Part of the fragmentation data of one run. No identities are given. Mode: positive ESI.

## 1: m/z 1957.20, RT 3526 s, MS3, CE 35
n	m/z (Th)	Int.
1	1954.492	5
2	1952.794	10
3	1949.613	8
4	1948.400	25
5	1947.678	11
6	1943.892	10
7	1942.467	4
8	1932.552	37
9	1931.552	7
10	1916.787	38
11	1914.203	28
12	1908.047	13
13	1900.481	6
14	1893.621	4
15	1892.692	5
16	1888.716	4
17	1881.850	100
18	1863.456	6
19	1861.943	13
20	1852.234	4
21	1829.493	10
22	1797.495	7
23	1789.638	4
24	1787.872	9
25	1499.149	16
26	1323.661	12
27	1069.102	12
28	941.854	20

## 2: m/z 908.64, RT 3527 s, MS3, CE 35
n	m/z (Th)	Int.
1	880.673	7
2	837.459	7
3	809.224	3
4	762.855	2
5	734.487	100
6	706.590	4
7	682.403	4

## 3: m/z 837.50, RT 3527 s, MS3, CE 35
n	m/z (Th)	Int.
1	809.657	4
2	738.440	4
3	691.580	3
4	664.067	4
5	663.412	100
6	635.519	6
7	564.427	7

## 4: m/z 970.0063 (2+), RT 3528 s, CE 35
n	m/z (Th)	Int.
1	1936.550	7
2	1910.809	2
3	1906.857	6
4	1866.806	19
5	1823.808	4
6	1808.560	3
7	1674.641	5
8	1448.595	13
9	1204.656	37
10	1199.498	8
11	1134.641	5
12	1133.486	100
13	1125.483	4
14	1076.120	3
15	1052.571	31
16	1034.393	9
17	955.891	3
18	945.259	4
19	905.248	4
20	900.754	5
21	887.537	45
22	837.576	3
23	806.532	60
24	740.348	4
25	735.390	22
26	573.396	3
27	491.522	6
28	415.307	3

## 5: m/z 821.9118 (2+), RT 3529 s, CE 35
n	m/z (Th)	Int.
1	1397.587	7
2	1378.675	26
3	1321.597	7
4	1152.183	24
5	1120.249	21
6	1047.167	9
7	953.728	10
8	927.841	8
9	917.322	47
10	908.447	58
11	890.083	23
12	864.786	31
13	837.454	100
14	813.174	18
15	812.540	12
16	806.370	71
17	805.407	29
18	804.240	6
19	744.423	7
20	739.471	18
21	738.328	9
22	735.443	74
23	720.401	7
24	635.128	15
25	628.656	10
26	583.012	7
27	491.288	10
28	265.340	6

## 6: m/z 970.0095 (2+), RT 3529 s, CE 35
n	m/z (Th)	Int.
1	1928.906	100
2	1920.188	14
3	1908.981	28
4	1897.122	12
5	1857.254	14
6	1852.726	31
7	1831.659	20
8	1788.818	27
9	1341.022	14
10	1288.749	22
11	1264.789	23
12	1153.365	19
13	1133.751	47
14	1025.268	12
15	953.152	13
16	952.305	26
17	904.208	13
18	887.411	31
19	847.160	21
20	812.144	49
21	810.837	19
22	806.449	34
23	801.252	19
24	795.989	18
25	793.410	15
26	791.696	21
27	643.708	15
28	523.804	14

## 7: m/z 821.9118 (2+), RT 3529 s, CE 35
n	m/z (Th)	Int.
1	1378.860	9
2	1199.602	10
3	1153.439	3
4	1152.665	60
5	1152.053	5
6	1052.589	4
7	908.568	100
8	905.448	13
9	902.554	3
10	837.484	79
11	806.391	93
12	796.055	4
13	788.418	3
14	772.520	7
15	740.559	3
16	739.374	34
17	738.443	12
18	735.353	57
19	725.436	5
20	715.989	3
21	690.966	4
22	663.515	16
23	641.577	3
24	635.606	4
25	508.279	3
26	492.054	3
27	491.279	28
28	444.201	7

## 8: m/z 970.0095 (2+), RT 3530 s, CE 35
n	m/z (Th)	Int.
1	1923.323	6
2	1916.162	8
3	1675.289	6
4	1525.535	7
5	1449.764	21
6	1448.512	10
7	1205.660	35
8	1204.535	32
9	1199.625	7
10	1134.562	98
11	1133.508	99
12	1054.403	5
13	1053.471	31
14	1052.526	39
15	1035.472	8
16	1034.655	6
17	906.237	6
18	905.286	5
19	888.577	26
20	887.684	100
21	807.515	48
22	806.424	81
23	805.784	5
24	741.435	6
25	740.428	9
26	736.525	19
27	735.376	36
28	491.363	7

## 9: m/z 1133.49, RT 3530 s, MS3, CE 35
n	m/z (Th)	Int.
1	1115.879	13
2	1115.255	28
3	1105.818	26
4	1088.445	8
5	1087.481	13
6	1062.625	41
7	1034.568	100
8	986.796	20
9	963.612	18
10	889.455	55
11	864.450	17
12	861.549	21
13	842.613	14
14	818.235	48
15	772.645	14
16	742.668	10
17	740.611	38
18	722.295	36
19	719.669	21
20	691.607	18
21	679.500	26
22	663.615	23
23	570.309	12
24	542.398	19
25	471.307	28
26	453.185	11
27	386.299	9
28	348.280	13

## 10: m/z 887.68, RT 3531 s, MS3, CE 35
n	m/z (Th)	Int.
1	869.457	100
2	859.566	83
3	843.443	13
4	842.466	11
5	838.296	12
6	830.780	11
7	816.267	98
8	772.292	51
9	727.525	17
10	717.266	17
11	694.275	21
12	691.404	17
13	681.497	26
14	661.480	19
15	643.413	62
16	607.165	13
17	572.421	31
18	570.527	45
19	562.626	49
20	525.332	10
21	512.478	11
22	496.428	36
23	478.425	26
24	473.722	14
25	471.721	15
26	453.816	15
27	425.399	14
28	326.351	17

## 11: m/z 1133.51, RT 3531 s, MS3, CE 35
n	m/z (Th)	Int.
1	1115.538	88
2	1105.503	74
3	1088.574	35
4	1062.517	34
5	1034.576	76
6	1006.465	14
7	989.592	14
8	986.327	12
9	935.457	17
10	920.550	13
11	917.343	7
12	889.460	59
13	887.646	29
14	869.371	8
15	864.563	15
16	821.549	7
17	808.515	28
18	798.365	9
19	789.010	10
20	782.620	11
21	779.536	9
22	717.321	14
23	663.489	100
24	570.501	12
25	542.536	23
26	505.165	7
27	448.508	7
28	389.433	10

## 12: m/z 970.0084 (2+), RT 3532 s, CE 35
n	m/z (Th)	Int.
1	1936.618	33
2	1923.070	4
3	1914.392	4
4	1896.857	8
5	1859.779	16
6	1831.823	4
7	1448.582	14
8	1278.412	3
9	1204.567	33
10	1199.889	9
11	1133.603	100
12	1078.755	5
13	1072.756	3
14	1052.570	26
15	1034.730	4
16	1016.790	4
17	925.261	3
18	905.261	5
19	888.537	3
20	887.458	52
21	865.820	7
22	806.420	67
23	740.505	9
24	735.430	31
25	728.832	6
26	638.551	3
27	491.258	5
28	473.432	3

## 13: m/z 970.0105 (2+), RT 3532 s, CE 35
n	m/z (Th)	Int.
1	1940.125	24
2	1926.484	13
3	1924.162	100
4	1907.979	35
5	1893.593	22
6	1885.103	19
7	1838.799	8
8	1821.194	25
9	1757.562	12
10	1581.966	11
11	1204.871	21
12	1133.635	20
13	1130.116	26
14	1045.099	16
15	958.843	30
16	952.366	14
17	932.319	9
18	865.942	18
19	822.605	9
20	806.348	9
21	795.880	10
22	794.291	8
23	788.614	10
24	759.362	15
25	752.201	12
26	735.386	20
27	731.014	10
28	643.383	11

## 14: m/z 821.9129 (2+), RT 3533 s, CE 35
n	m/z (Th)	Int.
1	1477.819	4
2	1379.141	7
3	1378.530	11
4	1199.758	15
5	1170.199	8
6	1153.481	6
7	1152.604	64
8	936.944	6
9	932.935	4
10	913.832	8
11	909.582	6
12	908.465	98
13	905.441	4
14	838.461	4
15	837.455	93
16	807.559	4
17	806.452	58
18	779.432	4
19	773.397	4
20	739.432	40
21	738.674	10
22	735.392	100
23	690.770	6
24	663.546	11
25	641.446	8
26	570.273	6
27	491.394	25
28	444.329	5

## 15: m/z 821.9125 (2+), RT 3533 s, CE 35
n	m/z (Th)	Int.
1	1477.692	17
2	1378.537	15
3	1220.674	17
4	1199.537	22
5	1152.712	41
6	1149.765	12
7	1060.155	41
8	999.684	34
9	949.247	13
10	911.061	12
11	908.726	100
12	889.693	25
13	837.454	59
14	812.013	15
15	807.824	10
16	806.829	10
17	806.000	87
18	803.175	11
19	800.142	9
20	756.286	29
21	739.178	42
22	735.510	43
23	710.558	17
24	690.514	13
25	663.571	24
26	547.627	11
27	491.413	20
28	436.366	15

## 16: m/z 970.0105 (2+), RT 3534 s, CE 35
n	m/z (Th)	Int.
1	1842.374	5
2	1675.660	4
3	1525.756	4
4	1449.785	14
5	1448.452	7
6	1205.693	27
7	1204.699	48
8	1200.569	5
9	1199.799	11
10	1140.387	4
11	1134.532	94
12	1133.496	85
13	1121.808	5
14	1053.535	23
15	1052.516	51
16	1035.813	7
17	1034.848	5
18	905.461	6
19	888.501	26
20	887.598	89
21	807.555	44
22	806.444	100
23	802.772	4
24	741.483	4
25	740.382	14
26	736.315	13
27	735.411	32
28	491.262	7

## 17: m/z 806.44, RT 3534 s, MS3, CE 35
n	m/z (Th)	Int.
1	788.469	20
2	757.042	7
3	735.411	6
4	671.293	3
5	641.472	100
6	638.575	52
7	544.663	13
8	542.268	41
9	524.258	46
10	491.286	30
11	473.126	8
12	471.391	35
13	427.401	5
14	397.335	77
15	369.296	11
16	337.770	8
17	326.127	35
18	289.850	17
19	226.643	5

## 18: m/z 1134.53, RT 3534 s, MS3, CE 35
n	m/z (Th)	Int.
1	1116.677	22
2	1115.698	14
3	1106.939	41
4	1105.738	79
5	1088.643	24
6	1063.686	32
7	1061.802	51
8	1035.056	93
9	1014.352	18
10	964.480	14
11	963.225	39
12	907.532	18
13	890.550	100
14	889.201	55
15	871.642	15
16	865.402	15
17	862.267	36
18	843.800	13
19	819.309	52
20	818.210	11
21	788.705	15
22	741.647	18
23	699.651	15
24	641.100	18
25	625.526	11
26	562.387	20
27	453.205	11
28	346.377	14

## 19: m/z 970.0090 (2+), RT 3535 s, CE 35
n	m/z (Th)	Int.
1	1940.120	3
2	1933.221	48
3	1926.914	12
4	1925.377	9
5	1924.338	74
6	1915.717	7
7	1903.629	4
8	1898.891	100
9	1893.636	43
10	1892.088	5
11	1827.763	3
12	1776.620	10
13	1267.829	12
14	1204.788	6
15	1199.482	4
16	1188.676	10
17	1133.680	8
18	1049.224	13
19	948.373	4
20	921.295	4
21	920.012	5
22	806.376	13
23	735.469	4
24	689.755	4
25	536.341	3
26	473.396	3
27	453.024	3
28	436.776	3

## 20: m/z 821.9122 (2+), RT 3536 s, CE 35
n	m/z (Th)	Int.
1	1378.677	26
2	1170.643	24
3	1152.648	38
4	1122.848	22
5	1095.675	18
6	1062.125	25
7	1052.274	14
8	945.159	46
9	908.530	78
10	905.404	15
11	888.676	27
12	877.259	28
13	855.337	19
14	837.383	100
15	806.607	33
16	793.316	19
17	792.116	23
18	786.998	26
19	768.179	17
20	739.489	60
21	738.509	17
22	735.507	61
23	705.011	15
24	678.807	15
25	663.550	31
26	647.333	27
27	602.498	20
28	491.104	30

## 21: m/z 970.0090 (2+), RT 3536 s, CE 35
n	m/z (Th)	Int.
1	1939.778	5
2	1931.482	50
3	1879.921	5
4	1878.814	8
5	1872.682	5
6	1851.584	4
7	1525.184	7
8	1449.620	33
9	1448.564	10
10	1205.611	28
11	1204.504	40
12	1199.629	7
13	1163.085	4
14	1134.586	100
15	1133.505	82
16	1053.525	21
17	1052.542	34
18	1035.670	6
19	1034.419	6
20	905.611	6
21	888.446	27
22	887.604	76
23	807.471	39
24	806.404	93
25	740.572	8
26	736.451	14
27	735.385	27
28	491.107	8

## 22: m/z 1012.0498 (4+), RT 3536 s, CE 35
n	m/z (Th)	Int.
1	1996.518	20
2	1995.122	10
3	1993.664	3
4	1991.627	3
5	1986.579	3
6	1982.257	6
7	1981.474	100
8	1980.628	13
9	1973.159	7
10	1972.413	4
11	1967.315	41
12	1965.401	13
13	1960.369	6
14	1955.007	3
15	1951.748	9
16	1940.895	35
17	1939.769	3
18	1937.503	5
19	1923.984	4
20	1922.273	35
21	1895.637	5
22	1869.874	3
23	1866.395	4
24	1261.377	3
25	1032.520	3
26	969.367	4
27	942.892	4
28	817.214	4

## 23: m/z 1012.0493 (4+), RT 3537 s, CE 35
n	m/z (Th)	Int.
1	1996.084	51
2	1995.381	34
3	1989.912	100
4	1987.481	24
5	1986.437	22
6	1978.453	46
7	1976.815	54
8	1946.951	39
9	1938.198	40
10	1928.077	32
11	1859.581	27
12	1853.963	50
13	1655.929	22
14	1507.972	48
15	1442.277	27
16	1354.121	34
17	1273.437	42
18	1272.618	34
19	1268.768	23
20	1174.429	40
21	1038.581	27
22	1033.640	28
23	1032.765	62
24	998.509	38
25	933.734	32
26	742.942	43
27	670.464	38
28	611.222	43

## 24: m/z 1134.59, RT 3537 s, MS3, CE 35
n	m/z (Th)	Int.
1	1116.301	65
2	1106.586	56
3	1105.719	20
4	1062.691	19
5	1037.667	28
6	1034.528	38
7	1006.675	27
8	986.564	33
9	964.734	90
10	945.902	25
11	935.306	36
12	907.529	36
13	890.435	73
14	872.864	26
15	819.581	28
16	818.579	49
17	808.718	43
18	807.991	27
19	780.293	39
20	720.447	66
21	692.037	20
22	664.349	61
23	663.326	100
24	637.639	23
25	603.266	41
26	571.405	26
27	488.249	23
28	474.205	26

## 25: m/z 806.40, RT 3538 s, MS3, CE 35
n	m/z (Th)	Int.
1	788.548	24
2	641.324	100
3	638.504	65
4	613.204	55
5	595.558	27
6	542.102	17
7	491.404	76
8	471.461	6
9	453.240	29
10	396.882	18
11	369.235	10
12	328.222	6

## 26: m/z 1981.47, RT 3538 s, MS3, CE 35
n	m/z (Th)	Int.
1	1978.696	68
2	1970.576	2
3	1968.635	39
4	1967.043	3
5	1953.574	100
6	1952.510	38
7	1947.253	54
8	1945.158	3
9	1940.683	12
10	1934.802	8
11	1931.457	10
12	1929.344	3
13	1925.119	8
14	1923.406	7
15	1914.671	22
16	1911.139	2
17	1898.215	3
18	1895.425	33
19	1893.956	46
20	1886.567	8
21	1877.473	5
22	1866.216	2
23	1862.012	93
24	1816.873	6
25	1738.494	4
26	1679.657	7
27	1014.160	3
28	978.039	3

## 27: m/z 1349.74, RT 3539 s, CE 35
n	m/z (Th)	Int.
1	1334.778	9
2	1316.879	10
3	1316.236	20
4	1283.279	8
5	1282.445	12
6	1281.498	12
7	1273.721	16
8	1272.885	11
9	1268.671	12
10	1221.567	13
11	1216.399	36
12	1207.454	15
13	1185.629	18
14	1183.789	15
15	1128.670	9
16	1108.999	14
17	1102.809	9
18	1039.594	13
19	1036.333	9
20	1033.875	29
21	1032.652	100
22	1031.716	14
23	1030.785	17
24	1014.557	10
25	988.797	10
26	908.455	11
27	889.368	17
28	888.523	14

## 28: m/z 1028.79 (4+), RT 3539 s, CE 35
n	m/z (Th)	Int.
1	1996.673	71
2	1995.095	58
3	1993.779	39
4	1991.310	72
5	1985.407	24
6	1983.446	31
7	1981.693	47
8	1979.875	28
9	1978.833	55
10	1972.494	32
11	1965.547	82
12	1955.411	96
13	1953.252	88
14	1949.241	24
15	1939.442	35
16	1914.700	72
17	1911.630	100
18	1902.837	46
19	1891.913	22
20	1887.728	43
21	1878.236	37
22	1825.931	28
23	1744.529	25
24	1575.537	22
25	1012.978	23
26	1002.068	50
27	996.800	29
28	921.298	30

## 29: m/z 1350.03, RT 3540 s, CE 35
n	m/z (Th)	Int.
1	1331.527	16
2	1330.162	10
3	1321.693	10
4	1320.782	18
5	1316.472	10
6	1311.574	16
7	1307.263	9
8	1281.784	27
9	1273.011	24
10	1269.928	11
11	1268.613	31
12	1255.907	9
13	1216.766	11
14	1185.799	15
15	1155.522	9
16	1150.731	11
17	1145.741	10
18	1103.587	10
19	1039.390	10
20	1036.102	12
21	1033.607	45
22	1032.635	100
23	1031.675	10
24	1014.762	18
25	933.561	14
26	834.844	8
27	638.626	11
28	583.600	9

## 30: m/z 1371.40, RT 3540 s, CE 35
n	m/z (Th)	Int.
1	1356.295	99
2	1353.980	14
3	1353.243	100
4	1335.001	16
5	1314.794	16
6	1273.160	57
7	1257.769	18
8	1235.018	35
9	1223.662	94
10	1207.656	10
11	1176.788	34
12	1124.555	18
13	1107.767	19
14	912.828	48
15	911.514	13
16	910.625	19
17	880.900	9
18	836.793	30
19	810.707	20
20	808.664	18
21	794.299	5
22	784.409	17
23	717.123	3
24	653.691	19
25	618.823	6
26	595.740	9
27	590.495	13

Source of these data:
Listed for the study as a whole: food metagenome, blank sample
Mass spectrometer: LTQ-FT (Thermo Fisher Scientific)
Run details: food: Cheeses (processed); organism: food metagenome
Study: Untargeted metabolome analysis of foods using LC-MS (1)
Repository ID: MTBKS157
